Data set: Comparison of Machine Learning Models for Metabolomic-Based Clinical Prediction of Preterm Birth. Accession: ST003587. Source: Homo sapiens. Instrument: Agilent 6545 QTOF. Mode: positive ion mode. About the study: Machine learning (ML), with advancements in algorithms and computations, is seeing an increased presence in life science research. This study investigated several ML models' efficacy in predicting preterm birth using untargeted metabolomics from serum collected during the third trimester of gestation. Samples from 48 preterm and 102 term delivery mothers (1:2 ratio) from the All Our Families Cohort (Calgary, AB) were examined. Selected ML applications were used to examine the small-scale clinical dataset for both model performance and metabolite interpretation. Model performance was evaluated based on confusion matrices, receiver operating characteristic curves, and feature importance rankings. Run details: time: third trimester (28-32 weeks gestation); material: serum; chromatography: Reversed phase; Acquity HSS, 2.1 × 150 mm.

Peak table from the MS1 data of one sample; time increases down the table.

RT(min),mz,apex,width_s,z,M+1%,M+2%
4.84,608.382,6.8e2,3,-,-,-
4.84,95.086,6.2e2,5,-,-,-
4.84,973.063,5.5e2,13,-,-,-
4.84,902.021,5.0e2,16,-,-,-
4.85,194.115,3.1e3,12,-,-,-
4.85,941.545,1.1e3,15,2,87,-
4.85,455.262,8.6e2,3,-,-,-
4.85,845.489,6.2e2,20,-,-,-
4.85,416.284,5.6e2,6,-,-,-
4.85,790.953,5.4e2,15,-,-,-
4.85,538.809,1.4e3,13,-,-,-
4.85,472.284,9.1e2,16,-,-,-
4.85,949.549,6.2e2,21,2,83,-
4.85,951.551,6.2e2,13,-,-,-
4.85,837.986,5.9e2,17,-,-,-
4.85,318.666,5.1e2,3,-,-,-
4.86,225.110,2.1e3,8,1,19,-
4.86,943.049,4.8e2,12,-,-,-
4.87,957.573,2.8e3,17,-,-,-
4.87,317.156,1.3e3,9,-,-,-
4.87,951.050,9.6e2,11,-,-,-
4.87,997.078,6.9e2,12,-,-,-
4.87,837.484,5.9e2,19,-,-,-
4.87,844.491,5.7e2,28,-,-,-
4.87,692.411,5.1e2,26,-,-,-
4.88,480.267,5.2e2,13,-,-,-
4.88,229.104,2.0e3,6,-,-,-
4.88,902.524,6.6e2,15,-,-,-
4.88,956.557,5.0e2,27,2,60,-
4.88,901.524,5.0e2,27,-,-,-
4.89,352.164,1.7e3,3,1,24,-
4.89,372.225,1.3e3,3,1,28,-
4.89,950.548,1.2e3,12,-,-,-
4.89,887.518,5.5e2,26,-,-,-
4.89,946.560,4.9e2,20,-,-,-
4.89,181.084,1.5e3,4,-,-,-
4.89,153.055,1.4e3,3,-,-,-
4.89,162.089,1.2e3,4,-,-,-
4.89,461.293,1.2e3,13,2,59,-
4.89,997.580,1.1e3,11,1,46,-
4.89,517.328,6.7e2,15,-,-,-
4.89,360.174,5.4e2,3,-,-,-
4.89,472.785,5.3e2,13,-,-,-
4.89,655.734,5.0e2,8,-,-,-
4.90,140.107,1.5e3,4,-,-,-
4.90,998.081,6.5e2,10,2,79,-
4.90,893.018,6.0e2,15,-,-,-
4.90,601.350,5.6e2,14,-,-,-
4.90,749.448,5.5e2,27,-,-,-
4.90,703.413,1.1e3,12,1,50,-
4.90,539.313,1.1e3,13,-,-,-
4.90,528.320,6.8e2,17,-,-,-
4.90,809.973,6.7e2,10,2,74,-
4.90,583.853,5.5e2,14,-,-,-
4.91,516.827,9.6e2,14,-,-,-
4.91,572.361,8.2e2,15,-,-,-
4.91,227.089,7.3e2,4,-,-,-
4.92,239.125,1.6e3,9,1,19,-
4.92,650.880,5.2e2,17,-,-,-
4.92,949.053,5.1e2,16,-,-,-
4.92,483.288,1.2e3,3,-,-,-
4.92,527.817,9.0e2,15,1,33,-
4.92,865.006,7.0e2,11,-,-,-
4.92,342.248,5.4e2,9,-,-,-
4.93,199.094,2.8e3,3,-,-,-
4.93,594.344,1.5e3,16,2,69,-
4.93,899.533,1.3e3,16,1,70,-
4.93,809.473,6.9e2,14,-,-,-
4.93,566.425,6.6e2,3,-,-,-
4.93,221.078,1.9e3,4,-,-,-
4.93,948.552,6.7e2,16,-,-,-
4.93,199.131,5.8e2,3,-,-,-
4.93,683.426,5.7e2,15,-,-,-
4.93,543.314,5.0e2,25,-,-,-
4.94,340.177,1.9e3,3,2,23,-
4.94,706.415,7.7e2,16,-,-,-
4.94,976.572,6.3e2,12,-,-,-
4.94,627.894,6.2e2,16,-,-,-
4.94,337.699,6.2e2,3,-,-,-
4.94,329.184,6.0e2,4,-,-,-
4.94,652.406,5.1e2,3,-,-,-
4.94,657.369,1.2e3,4,-,-,-
4.94,865.506,7.0e2,11,-,-,-
4.94,572.862,7.0e2,13,-,-,-
4.95,329.156,1.4e3,4,-,-,-
4.95,109.064,1.2e3,4,-,-,-
4.95,205.096,1.1e3,4,-,-,-
4.95,583.351,8.2e2,16,-,-,-
4.95,694.418,7.4e2,14,1,63,-
4.95,638.886,6.3e2,14,-,-,-
4.95,182.088,4.8e2,7,-,-,-
4.95,169.085,9.3e2,4,-,-,-
4.95,288.033,9.2e2,3,-,-,-
4.95,802.479,6.0e2,23,-,-,-
4.95,921.040,5.7e2,11,2,98,-
4.96,649.877,1.6e3,13,-,-,-
4.96,814.482,9.5e2,12,-,-,-
4.96,238.143,8.7e2,3,-,-,-
4.96,435.219,6.7e2,6,-,-,-
4.96,414.201,5.8e2,4,-,-,-
4.96,345.187,5.4e2,8,-,-,-
4.97,639.387,7.0e2,16,-,-,-
4.97,566.331,6.0e2,4,-,-,-
4.97,279.181,1.3e3,3,-,-,-
4.97,140.094,1.3e3,3,-,-,-
4.97,265.104,1.2e3,4,-,-,-
4.97,920.539,7.3e2,13,-,-,-
4.97,359.166,6.2e2,4,-,-,-
4.97,860.512,5.4e2,26,-,-,-
4.98,465.266,1.8e3,5,1,27,-
4.98,803.478,5.0e2,26,-,-,-
4.98,738.959,4.9e2,14,-,-,-
4.99,165.089,1.9e3,4,-,-,-
4.99,650.381,1.3e3,16,-,-,-
4.99,747.439,7.1e2,22,-,-,-
4.99,636.371,7.8e2,20,1,43,-
4.99,382.188,4.8e2,3,-,-,-
5.00,271.115,1.8e3,5,-,-,-
5.00,196.095,8.6e2,5,-,-,-
5.00,761.947,7.1e2,15,2,65,-
5.00,750.453,6.2e2,12,-,-,-
5.00,976.072,5.0e2,12,-,-,-
5.00,816.481,1.9e3,13,1,55,-
5.00,179.064,1.8e3,3,-,-,-
5.01,207.099,1.3e3,5,-,-,-
5.01,815.485,4.8e2,18,-,-,-
5.01,221.115,2.0e3,9,-,-,-
5.01,705.412,1.8e3,15,-,-,-
5.01,691.413,8.3e2,20,-,-,-
5.01,323.123,5.6e2,3,-,-,-
5.01,628.394,5.4e2,15,-,-,-
5.01,311.145,5.1e2,18,-,-,-
5.02,760.945,1.7e3,13,-,-,-
5.02,175.073,1.3e3,4,-,-,-
5.02,873.015,8.6e2,12,-,-,-
5.02,131.002,6.0e2,4,-,-,-
5.02,880.516,5.5e2,26,-,-,-
5.02,824.482,5.1e2,24,-,-,-
5.02,213.110,4.9e2,11,-,-,-
5.03,109.101,2.4e3,3,-,-,-
5.03,219.063,1.2e3,3,-,-,-
5.03,372.225,8.1e2,4,-,-,-
5.03,712.418,6.2e2,14,2,69,-
5.03,105.033,1.5e3,3,-,-,-
5.03,768.454,5.8e2,15,-,-,-
5.03,281.032,5.4e2,3,-,-,-
5.03,138.530,5.2e2,3,-,-,-
5.03,935.549,5.0e2,29,-,-,-
5.03,805.484,5.0e2,12,-,-,-
5.04,362.190,1.6e3,3,2,32,-
5.04,705.912,1.3e3,15,-,-,-
5.04,153.091,1.2e3,4,-,-,-
5.04,701.394,7.3e2,4,-,-,-
5.04,359.713,6.5e2,3,2,50,-
5.04,858.505,5.0e2,23,-,-,-
5.04,111.080,2.1e3,4,-,-,-
5.04,761.448,1.8e3,12,-,-,-
5.04,928.550,1.2e3,12,-,-,-
5.04,171.101,5.8e2,4,-,-,-
5.04,823.987,5.4e2,14,1,60,-
5.05,235.094,1.7e3,3,-,-,-
5.05,114.092,9.7e2,3,-,-,-
5.05,872.013,1.4e3,12,-,-,-
5.05,257.099,1.4e3,3,-,-,-
5.05,361.183,1.3e3,8,-,-,-
5.06,816.980,1.5e3,13,-,-,-
5.06,928.048,1.5e3,11,-,-,-
5.06,215.127,1.2e3,3,-,-,-
5.06,823.486,6.4e2,14,-,-,-
5.06,925.549,5.8e2,21,-,-,-
5.06,767.952,5.4e2,14,-,-,-
5.07,247.094,2.6e3,3,1,14,-
5.08,219.099,6.9e2,5,-,-,-
5.08,199.094,2.9e3,3,-,-,-
5.08,534.347,1.7e3,3,1,23,-
5.08,249.109,1.5e3,6,1,22,-
5.08,155.107,4.9e2,2,-,-,-
5.09,241.104,3.1e3,3,-,-,-
5.09,177.089,2.2e3,3,-,-,-
5.09,872.515,1.6e3,14,1,34,-
5.09,223.094,1.1e3,5,-,-,-
5.09,984.583,6.3e2,16,-,-,-
5.09,927.548,1.6e3,14,-,-,-
5.09,159.536,1.1e3,3,-,-,-
5.09,139.023,8.5e2,3,-,-,-
5.09,386.274,7.4e2,8,-,-,-
5.10,335.137,3.0e3,6,1,13,-
5.10,983.080,1.2e3,11,-,-,-
5.10,509.291,1.1e3,5,1,25,-
5.11,879.019,6.3e2,15,2,95,-
5.11,199.131,5.9e2,3,-,-,-
5.11,991.084,5.1e2,21,-,-,-
5.11,389.213,5.0e2,8,-,-,-
5.11,145.070,2.0e3,7,-,-,-
5.11,232.985,1.7e3,9,-,-,-
5.11,287.146,1.4e3,21,-,-,-
5.11,189.089,1.3e3,4,-,-,-
5.11,384.204,1.1e3,3,2,41,-
5.11,267.994,7.8e2,9,-,-,-
5.11,934.552,6.8e2,15,2,87,-
5.11,124.557,6.4e2,7,-,-,-
5.12,983.582,1.5e3,13,-,-,-
5.12,984.083,8.8e2,12,-,-,-
5.12,381.726,6.2e2,3,-,-,-
5.13,207.063,3.1e3,3,1,12,-
5.14,701.492,7.4e2,3,1,37,-
5.15,300.216,1.1e3,3,-,-,-
5.15,483.293,8.2e2,4,-,-,-
5.15,594.360,8.1e2,4,-,-,-
5.16,109.101,1.7e3,4,-,-,-
5.16,251.089,2.1e3,3,-,-,-
5.17,266.004,5.3e2,4,-,-,-
5.18,269.099,2.5e3,3,-,-,-
5.18,313.160,5.1e2,5,-,-,-
5.18,990.587,6.0e2,15,-,-,-
5.19,583.328,1.6e3,3,1,27,-
5.19,578.372,5.4e2,3,-,-,-
5.20,291.111,2.1e3,11,-,-,-
5.20,406.216,1.2e3,4,2,29,-
5.20,150.091,9.5e2,5,-,-,-
5.20,131.085,7.0e2,4,-,-,-
5.20,164.104,6.0e2,3,-,-,-
5.20,240.120,1.0e3,4,-,-,-
5.21,405.208,1.3e3,8,-,-,-
5.21,128.026,5.2e2,3,-,-,-
5.21,135.044,1.3e3,3,-,-,-
5.21,107.513,8.9e2,3,-,-,-
5.21,222.149,6.0e2,4,-,-,-
5.21,210.111,5.2e2,4,-,-,-
5.22,269.136,1.9e3,8,-,-,-
5.22,430.300,7.3e2,7,-,-,-
5.22,553.318,7.0e2,5,-,-,-
5.22,167.107,6.9e2,3,-,-,-
5.23,317.193,2.8e3,9,1,13,-
5.23,263.125,5.8e2,5,-,-,-
5.24,207.159,2.6e3,11,-,-,-
5.24,217.107,8.2e2,3,-,-,-
5.25,728.749,6.2e2,5,2,69,-
5.26,316.172,1.1e3,6,-,-,-
5.26,725.743,8.5e2,4,2,58,-
5.26,736.733,6.2e2,4,-,-,-
5.26,135.081,4.8e2,7,-,-,-
5.26,130.122,3.1e3,3,-,-,-
5.26,731.757,7.8e2,3,2,51,-
5.26,241.140,4.8e2,7,-,-,-
5.27,283.114,1.9e3,4,-,-,-
5.27,299.182,8.8e2,7,-,-,-
5.27,123.057,1.0e3,9,-,-,-
5.27,222.110,7.5e2,3,-,-,-
5.27,425.752,5.2e2,2,-,-,-
5.28,297.130,2.7e3,4,1,14,-
5.28,186.149,8.7e2,7,-,-,-
5.28,243.120,8.3e2,6,-,-,-
5.28,428.230,7.9e2,4,2,44,-
5.29,279.120,1.6e3,5,-,-,-
5.30,386.240,1.0e3,5,1,26,-
5.30,497.308,7.8e2,4,-,-,-
5.30,295.151,7.3e2,15,-,-,-
5.30,344.175,6.3e2,6,-,-,-
5.30,627.355,4.9e2,3,-,-,-
5.30,144.062,6.6e2,4,-,-,-
5.31,208.131,2.4e3,5,-,-,-
5.31,206.115,1.4e3,4,-,-,-
5.32,261.110,1.9e3,4,1,18,-
5.32,701.491,1.3e3,3,1,40,-
5.34,474.326,6.1e2,7,-,-,-
5.34,321.130,1.9e3,11,-,-,-
5.34,245.114,1.0e3,4,-,-,-
5.34,450.241,8.7e2,4,-,-,-
5.34,449.234,8.7e2,8,-,-,-
5.34,267.156,8.0e2,5,-,-,-
5.34,327.177,7.9e2,10,-,-,-
5.34,218.094,7.3e2,3,-,-,-
5.35,223.094,2.5e3,4,1,14,-
5.35,231.023,2.7e3,3,-,-,-
5.35,480.285,7.0e2,8,-,-,-
5.35,265.104,4.9e2,24,-,-,-
5.37,325.125,1.9e3,4,1,15,-
5.37,281.135,8.8e2,10,-,-,-
5.37,719.444,5.4e2,4,-,-,-
5.37,163.073,5.1e2,3,-,-,-
5.38,194.086,1.1e3,11,-,-,-
5.40,218.211,1.8e3,3,-,-,-
5.40,209.048,7.0e2,7,-,-,-
5.40,215.065,1.6e3,10,-,-,-
5.41,285.130,2.2e3,4,-,-,-
5.41,207.099,1.9e3,4,-,-,-
5.41,197.117,1.8e3,3,-,-,-
5.42,272.185,2.2e3,3,-,-,-
5.42,223.130,1.0e3,4,-,-,-
5.42,472.256,6.4e2,4,-,-,-
5.42,619.750,8.1e2,4,-,-,-
5.42,179.106,5.5e2,7,-,-,-
5.43,331.172,6.3e2,11,-,-,-
5.43,197.078,5.6e2,3,-,-,-
5.43,237.110,1.7e3,5,-,-,-
5.43,638.723,1.1e3,3,2,54,-
5.44,620.252,7.0e2,3,-,-,-
5.45,523.307,2.3e3,7,1,25,-
5.45,101.043,7.1e2,4,-,-,-
5.45,209.114,1.4e3,7,-,-,-
5.45,107.070,8.7e2,3,-,-,-
5.45,180.160,4.9e2,3,-,-,-
5.46,247.086,1.4e3,4,-,-,-
5.46,121.557,6.6e2,3,-,-,-
5.46,425.300,2.1e3,3,1,20,-
5.46,221.078,8.1e2,5,-,-,-
5.46,493.261,6.6e2,7,-,-,-
5.46,145.017,5.6e2,5,-,-,-
5.47,373.182,1.1e3,3,-,-,-
5.47,494.268,6.8e2,3,-,-,-
5.47,183.082,5.5e2,3,-,-,-
5.48,223.169,3.3e3,3,1,13,-
5.48,279.120,1.8e3,8,-,-,-
5.48,608.376,5.6e2,4,-,-,-
5.48,359.008,5.0e2,3,-,-,-
5.49,287.146,3.1e3,3,-,-,-
5.49,182.190,9.1e2,4,-,-,-
5.49,400.289,7.9e2,8,-,-,-
5.49,386.240,6.4e2,3,-,-,-
5.49,227.161,5.7e2,4,-,-,-
5.49,235.094,5.3e2,5,-,-,-
5.50,191.068,1.5e3,3,-,-,-
5.50,406.248,1.4e3,8,-,-,-
5.50,123.081,9.9e2,5,-,-,-
5.50,343.172,2.4e3,4,1,20,-
5.50,134.547,9.8e2,4,-,-,-
5.50,227.059,8.1e2,4,-,-,-
5.50,125.541,7.7e2,12,-,-,-
5.51,214.143,7.5e2,4,-,-,-
5.51,255.157,6.6e2,6,-,-,-
5.51,273.169,2.4e3,3,-,-,-
5.51,233.076,7.7e2,4,-,-,-
5.52,253.141,3.1e3,4,1,11,-
5.52,211.094,1.2e3,4,-,-,-
5.52,171.101,5.8e2,13,-,-,-
5.53,497.308,6.4e2,5,-,-,-
5.53,375.198,7.0e2,11,-,-,-
5.54,567.334,1.5e3,6,-,-,-
5.54,345.187,5.8e2,12,-,-,-
5.55,299.182,8.6e2,11,-,-,-
5.55,215.127,7.7e2,7,-,-,-
5.55,154.123,6.2e2,3,-,-,-
5.55,277.102,5.7e2,5,-,-,-
5.55,178.087,7.7e2,4,-,-,-
5.56,335.118,7.8e2,3,-,-,-
5.56,225.146,6.9e2,5,-,-,-
5.57,208.035,6.7e2,4,-,-,-
5.58,202.017,1.2e3,3,-,-,-
5.58,537.286,4.8e2,7,-,-,-
5.58,160.991,1.9e3,3,-,-,-
5.59,101.060,1.8e3,6,-,-,-
5.59,283.151,1.7e3,4,1,18,-
5.59,217.990,8.9e2,4,-,-,-
5.59,538.294,5.0e2,3,-,-,-
5.59,235.154,2.7e3,6,1,13,-
5.59,269.136,2.2e3,7,-,-,-
5.59,239.125,1.2e3,6,-,-,-
5.59,252.180,6.2e2,6,-,-,-
5.59,137.054,5.6e2,5,-,-,-
5.60,197.115,1.2e3,5,-,-,-
5.61,444.315,8.0e2,10,-,-,-
5.61,281.099,1.3e3,4,-,-,-
5.62,221.078,1.9e3,4,-,-,-
5.62,245.174,9.9e2,4,-,-,-
5.62,249.109,3.0e3,9,1,14,-
5.62,205.083,9.9e2,9,-,-,-
5.62,351.110,5.7e2,3,-,-,-
5.63,271.115,2.7e3,4,1,11,-
5.63,161.065,1.3e3,5,-,-,-
5.63,71.086,1.1e3,4,-,-,-
5.63,611.360,8.0e2,6,-,-,-
5.63,208.130,7.6e2,5,-,-,-
5.63,136.056,6.0e2,3,-,-,-
5.63,188.000,2.9e3,4,-,-,-
5.63,292.070,1.6e3,4,-,-,-
5.63,217.082,8.7e2,4,-,-,-
5.63,434.158,8.3e2,3,-,-,-
5.63,117.091,7.2e2,3,-,-,-
5.63,156.068,7.0e2,3,-,-,-
5.64,191.128,2.8e3,3,1,14,-
5.64,99.080,2.7e3,4,-,-,-
5.64,172.028,1.8e3,4,-,-,-
5.64,235.092,1.6e3,5,-,-,-
5.64,465.199,1.3e3,3,-,-,-
5.64,218.087,1.1e3,3,-,-,-
5.64,202.113,7.6e2,3,-,-,-
5.64,307.151,6.0e2,6,-,-,-
5.64,112.991,5.4e2,4,-,-,-
5.64,403.229,5.3e2,10,-,-,-
5.64,291.052,6.0e2,3,-,-,-
5.64,86.517,5.7e2,4,-,-,-
5.66,167.117,7.3e2,4,-,-,-
5.66,303.119,6.2e2,3,-,-,-
5.66,177.088,2.4e3,4,-,-,-
5.66,275.100,2.2e3,3,-,-,-
5.66,186.221,1.1e3,4,-,-,-
5.66,109.101,5.8e2,8,-,-,-
5.67,184.206,1.1e3,3,-,-,-
5.67,419.224,8.6e2,9,-,-,-
